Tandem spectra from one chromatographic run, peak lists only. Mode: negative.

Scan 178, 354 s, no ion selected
x=765.5000; h=65 / x=792.8000; h=65 / x=802.7000; h=65 / x=808.9000; h=65 / x=836.0000; h=65 / x=841.4000; h=93 / x=842.2000; h=65 / x=844.6000; h=86 / x=871.7000; h=65 / x=889.6000; h=65 / x=908.0000; h=100 / x=933.8000; h=66 / x=941.8000; h=65 / x=942.4000; h=69

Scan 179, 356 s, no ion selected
x=762.2000; h=73 / x=770.8000; h=73 / x=807.9000; h=73 / x=817.5000; h=100 / x=828.8000; h=73 / x=842.9000; h=73 / x=855.3000; h=74 / x=861.5000; h=74 / x=873.8000; h=73 / x=886.3000; h=73 / x=894.8000; h=73 / x=905.7000; h=74 / x=929.8000; h=74 / x=936.0000; h=73

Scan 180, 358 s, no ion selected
x=752.7000; h=59 / x=758.9000; h=59 / x=761.3000; h=58 / x=802.7000; h=60 / x=817.0000; h=58 / x=817.7000; h=63 / x=821.2000; h=100 / x=827.1000; h=59 / x=848.0000; h=58 / x=872.7000; h=79 / x=877.5000; h=58 / x=885.5000; h=59 / x=901.7000; h=58 / x=920.2000; h=59

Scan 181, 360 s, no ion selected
x=768.0000; h=61 / x=782.7000; h=61 / x=790.7000; h=61 / x=799.1000; h=62 / x=817.2000; h=100 / x=823.9000; h=61 / x=855.6000; h=61 / x=861.1000; h=61 / x=867.3000; h=62 / x=886.3000; h=64 / x=892.1000; h=61 / x=909.8000; h=61 / x=917.7000; h=61 / x=941.8000; h=61

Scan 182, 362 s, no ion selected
x=754.7000; h=68 / x=770.9000; h=69 / x=817.7000; h=100 / x=822.9000; h=68 / x=839.2000; h=68 / x=845.4000; h=68 / x=846.1000; h=68 / x=847.6000; h=69 / x=857.8000; h=68 / x=870.2000; h=68 / x=876.4000; h=68 / x=883.4000; h=68 / x=915.9000; h=69 / x=920.6000; h=68

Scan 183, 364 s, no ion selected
x=757.7000; h=74 / x=761.4000; h=75 / x=780.8000; h=74 / x=787.0000; h=75 / x=799.4000; h=75 / x=801.0000; h=74 / x=811.1000; h=75 / x=818.2000; h=100 / x=860.7000; h=74 / x=887.8000; h=75 / x=897.9000; h=75 / x=929.0000; h=75 / x=935.2000; h=75 / x=948.3000; h=75

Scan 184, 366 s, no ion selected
x=752.6000; h=94 / x=758.8000; h=94 / x=785.3000; h=94 / x=795.4000; h=94 / x=827.1000; h=94 / x=845.7000; h=94 / x=851.2000; h=94 / x=851.9000; h=94 / x=853.4000; h=94 / x=869.9000; h=94 / x=876.7000; h=94 / x=879.1000; h=100 / x=913.2000; h=94 / x=938.1000; h=94

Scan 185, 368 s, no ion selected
x=754.8000; h=72 / x=761.0000; h=72 / x=773.4000; h=72 / x=776.9000; h=100 / x=785.9000; h=72 / x=841.7000; h=72 / x=854.1000; h=72 / x=860.3000; h=72 / x=862.7000; h=72 / x=866.5000; h=72 / x=887.6000; h=72 / x=910.0000; h=72 / x=918.4000; h=72 / x=947.2000; h=72

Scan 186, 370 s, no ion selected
x=770.1000; h=98 / x=794.9000; h=98 / x=795.6000; h=98 / x=797.2000; h=97 / x=803.4000; h=98 / x=813.6000; h=98 / x=819.7000; h=98 / x=857.7000; h=97 / x=861.0000; h=100 / x=888.0000; h=97 / x=890.2000; h=97 / x=894.2000; h=98 / x=905.0000; h=97 / x=919.1000; h=98

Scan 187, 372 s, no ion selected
x=761.3000; h=57 / x=765.0000; h=87 / x=773.0000; h=57 / x=791.6000; h=57 / x=798.5000; h=57 / x=848.2000; h=57 / x=859.9000; h=57 / x=901.7000; h=100 / x=922.6000; h=57 / x=928.2000; h=57 / x=930.4000; h=57 / x=936.6000; h=57 / x=940.6000; h=57 / x=947.5000; h=57

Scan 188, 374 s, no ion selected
x=751.1000; h=90 / x=772.2000; h=90 / x=790.6000; h=90 / x=827.8000; h=90 / x=838.0000; h=89 / x=850.0000; h=100 / x=851.1000; h=89 / x=856.6000; h=90 / x=859.0000; h=90 / x=862.8000; h=89 / x=889.9000; h=89 / x=912.4000; h=90 / x=918.6000; h=90 / x=937.3000; h=90

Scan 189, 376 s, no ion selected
x=762.6000; h=68 / x=766.4000; h=68 / x=767.1000; h=68 / x=775.5000; h=69 / x=788.9000; h=71 / x=799.7000; h=68 / x=808.1000; h=68 / x=816.0000; h=68 / x=836.9000; h=68 / x=878.1000; h=68 / x=884.3000; h=68 / x=890.5000; h=68 / x=899.0000; h=68 / x=926.7000; h=100

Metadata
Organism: Homo sapiens
Sample: method: P241-P369 scan; strain: hMEC FL2; material: mammary epithelial stem-like cells
Project: Glucose-6-phosphate-dehydrogenase on old peroxisomes maintains self-renewal of epithelial stem cells after asymmetric cell division
